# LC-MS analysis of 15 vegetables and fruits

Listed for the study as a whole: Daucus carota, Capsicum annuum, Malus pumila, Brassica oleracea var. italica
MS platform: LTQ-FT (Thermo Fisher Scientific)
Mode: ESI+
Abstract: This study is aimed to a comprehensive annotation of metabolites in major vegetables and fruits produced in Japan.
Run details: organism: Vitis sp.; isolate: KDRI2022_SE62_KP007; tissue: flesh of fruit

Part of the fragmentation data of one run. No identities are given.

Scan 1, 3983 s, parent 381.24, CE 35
#Peak m/z,I(rel)
221.21,0.05
223.09,0.03
262.34,0.06
281.21,0.03
291.28,0.04
293.17,0.05
319.38,0.03
321.25,0.06
323.22,0.08
335.47,0.03
340.33,0.04
344.82,0.04
362.38,0.04
363.35,1.00

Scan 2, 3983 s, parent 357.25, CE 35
#Peak m/z,I(rel)
197.17,0.02
198.99,0.02
209.14,0.03
225.08,0.02
227.15,0.02
245.30,0.05
253.14,0.01
267.21,0.02
283.17,0.02
311.10,0.02
315.65,0.04
321.31,0.08
325.22,0.01
339.20,1.00

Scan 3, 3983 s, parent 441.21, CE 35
#Peak m/z,I(rel)
169.10,0.05
204.99,0.08
209.16,0.04
223.03,0.05
241.08,1.00
250.99,0.04
267.20,0.05
269.14,0.04
295.16,0.87
367.20,0.07
367.92,0.06
369.18,0.14
381.14,0.08
423.39,0.11

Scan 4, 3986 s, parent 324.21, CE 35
#Peak m/z,I(rel)
212.05,0.04
268.11,1.00
306.16,0.01

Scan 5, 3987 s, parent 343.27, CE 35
#Peak m/z,I(rel)
240.26,0.04
307.33,0.03
325.20,1.00

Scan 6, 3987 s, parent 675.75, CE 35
#Peak m/z,I(rel)
314.36,0.16
339.08,0.10
351.00,0.18
399.24,0.12
443.28,0.10
469.56,0.10
495.18,0.31
575.85,0.14
586.21,0.12
594.41,0.14
629.39,0.43
657.18,1.00
658.07,0.17
666.68,0.38

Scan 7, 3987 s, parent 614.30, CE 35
#Peak m/z,I(rel)
296.08,0.46
335.34,0.72
395.55,0.45
524.19,0.81
527.25,0.38
554.42,0.36
568.34,0.39
573.08,0.39
577.69,0.82
582.56,0.47
584.13,0.71
589.86,0.55
595.75,0.53
597.13,1.00

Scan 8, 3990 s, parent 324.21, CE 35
#Peak m/z,I(rel)
212.01,0.03
268.14,1.00
306.16,0.01

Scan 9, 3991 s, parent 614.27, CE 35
#Peak m/z,I(rel)
269.24,0.40
325.15,0.41
335.68,0.44
345.30,0.43
352.11,0.46
426.21,0.42
468.28,0.54
521.95,0.46
533.36,0.42
539.56,0.73
581.98,0.78
583.56,0.44
595.62,1.00
597.58,0.66

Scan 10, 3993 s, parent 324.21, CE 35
#Peak m/z,I(rel)
212.08,0.03
268.12,1.00
306.13,0.01

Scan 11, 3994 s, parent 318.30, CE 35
#Peak m/z,I(rel)
253.37,0.01
265.03,0.02
266.30,0.03
271.28,0.01
282.31,0.10
283.33,0.43
300.45,0.26
301.30,1.00
309.78,0.01

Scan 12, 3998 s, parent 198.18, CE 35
#Peak m/z,I(rel)
66.95,0.18
68.92,0.49
80.81,0.48
82.95,0.92
92.94,0.33
94.95,0.42
96.97,1.00
99.98,0.20
106.98,0.47
110.80,0.42
114.01,0.26
121.00,0.45
128.02,0.32
180.07,0.22

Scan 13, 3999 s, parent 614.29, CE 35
#Peak m/z,I(rel)
283.21,0.43
307.14,0.32
341.38,0.29
369.14,0.33
378.66,0.33
400.82,0.72
425.30,0.36
442.32,0.28
501.32,0.46
563.32,0.43
590.92,0.96
593.25,0.70
596.33,1.00
597.10,0.30

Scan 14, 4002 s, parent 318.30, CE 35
#Peak m/z,I(rel)
253.31,0.01
265.30,0.02
266.32,0.02
271.26,0.02
282.25,0.07
283.25,0.47
300.46,0.26
301.38,1.00

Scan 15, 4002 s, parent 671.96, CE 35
#Peak m/z,I(rel)
193.14,0.41
208.89,0.35
321.42,0.44
341.23,0.38
349.18,0.33
353.14,0.30
457.17,0.40
485.34,0.91
486.46,0.34
579.59,0.32
614.71,1.00
624.50,0.34
625.64,0.46
647.78,0.91

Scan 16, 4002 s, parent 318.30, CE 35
#Peak m/z,I(rel)
230.08,0.02
265.31,0.01
266.26,0.02
267.40,0.03
282.34,0.09
283.26,0.13
284.30,0.45
285.19,0.02
300.28,0.08
301.40,0.46
302.28,1.00
303.07,0.03

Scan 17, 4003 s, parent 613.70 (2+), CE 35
#Peak m/z,I(rel)
306.20,0.37
309.09,0.34
318.30,0.60
381.09,0.35
407.62,0.48
443.52,0.28
455.08,0.55
522.25,0.30
570.37,0.34
574.21,0.31
595.55,0.74
596.28,0.64
597.18,1.00
613.37,0.89

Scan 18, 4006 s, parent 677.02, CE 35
#Peak m/z,I(rel)
318.28,1.00
319.49,0.06
341.28,0.05
369.42,0.06
435.43,0.08
466.05,0.05
496.43,0.05
501.17,0.06
512.00,0.08
562.49,0.05
578.91,0.09
623.33,0.05
644.64,0.07
659.43,0.07

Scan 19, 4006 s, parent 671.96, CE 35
#Peak m/z,I(rel)
195.02,0.58
251.09,0.56
319.46,0.72
327.19,0.88
413.25,0.49
483.25,0.53
533.76,0.69
541.39,0.67
567.33,0.59
573.27,1.00
587.39,0.56
609.26,0.65
639.92,0.79
653.52,0.61

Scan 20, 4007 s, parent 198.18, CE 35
#Peak m/z,I(rel)
68.83,0.41
71.88,0.21
80.82,0.49
82.80,1.00
92.95,0.51
94.98,0.56
96.89,0.83
99.95,0.36
106.89,0.50
110.98,0.37
114.00,0.27
121.02,0.58
128.08,0.30
180.19,0.26

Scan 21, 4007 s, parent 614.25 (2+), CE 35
#Peak m/z,I(rel)
235.25,0.48
265.40,0.47
307.28,0.46
368.39,0.49
454.50,0.43
534.74,0.51
550.31,0.57
555.49,0.45
568.39,0.57
575.04,0.50
578.42,0.42
581.12,0.73
597.35,1.00
613.88,0.58

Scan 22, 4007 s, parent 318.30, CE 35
#Peak m/z,I(rel)
266.55,0.04
267.38,0.01
270.59,0.01
282.22,0.06
283.40,0.13
284.29,0.40
288.85,0.01
289.90,0.02
299.43,0.02
300.31,0.05
301.39,0.29
302.28,1.00
303.12,0.03
310.93,0.02

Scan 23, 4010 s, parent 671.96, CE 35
#Peak m/z,I(rel)
318.36,0.55
336.79,0.35
353.24,0.57
355.15,0.42
453.20,0.35
551.41,0.48
567.41,0.42
590.20,0.51
597.45,0.39
604.61,0.52
617.87,0.66
625.58,0.45
637.25,0.82
653.57,1.00

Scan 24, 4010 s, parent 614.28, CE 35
#Peak m/z,I(rel)
253.24,0.40
425.11,0.34
437.36,0.34
442.88,0.70
486.47,0.33
513.94,0.58
526.52,0.39
533.42,0.89
553.43,0.42
575.79,0.44
577.98,0.39
595.95,1.00
597.43,0.66
605.09,0.45

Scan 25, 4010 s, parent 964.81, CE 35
#Peak m/z,I(rel)
477.40,0.54
491.39,1.00
524.23,0.44
530.26,0.64
616.37,0.35
640.38,0.34
812.16,0.44
866.77,0.47
920.15,0.37
946.38,0.71

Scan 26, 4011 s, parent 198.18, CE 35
#Peak m/z,I(rel)
68.92,0.46
80.85,0.49
82.84,1.00
85.93,0.23
92.89,0.35
94.93,0.48
96.95,0.86
100.03,0.30
106.83,0.60
110.97,0.44
114.07,0.37
121.02,0.39
127.96,0.30
180.10,0.38

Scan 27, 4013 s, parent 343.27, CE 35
#Peak m/z,I(rel)
240.23,0.02
307.16,0.04
325.24,1.00

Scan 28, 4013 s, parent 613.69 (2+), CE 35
#Peak m/z,I(rel)
370.40,0.48
380.61,0.46
421.24,0.39
468.72,0.45
470.42,0.66
473.27,0.42
484.26,0.40
511.53,0.36
525.11,0.55
568.25,0.77
575.11,1.00
584.79,0.37
596.35,0.94
597.23,0.69

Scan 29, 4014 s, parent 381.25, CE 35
#Peak m/z,I(rel)
207.15,0.03
209.03,0.03
222.96,0.03
249.02,0.02
290.41,0.02
291.28,0.03
293.16,0.07
307.16,0.03
321.19,0.05
323.23,0.07
335.18,0.03
345.30,0.04
363.25,1.00
364.24,0.03

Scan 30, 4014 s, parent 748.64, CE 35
#Peak m/z,I(rel)
265.36,0.24
314.28,0.27
376.31,0.17
383.27,0.27
399.43,0.17
463.23,0.39
469.46,0.23
531.78,0.55
590.43,0.98
598.48,0.48
623.34,0.40
640.41,0.40
702.16,1.00
730.13,0.71
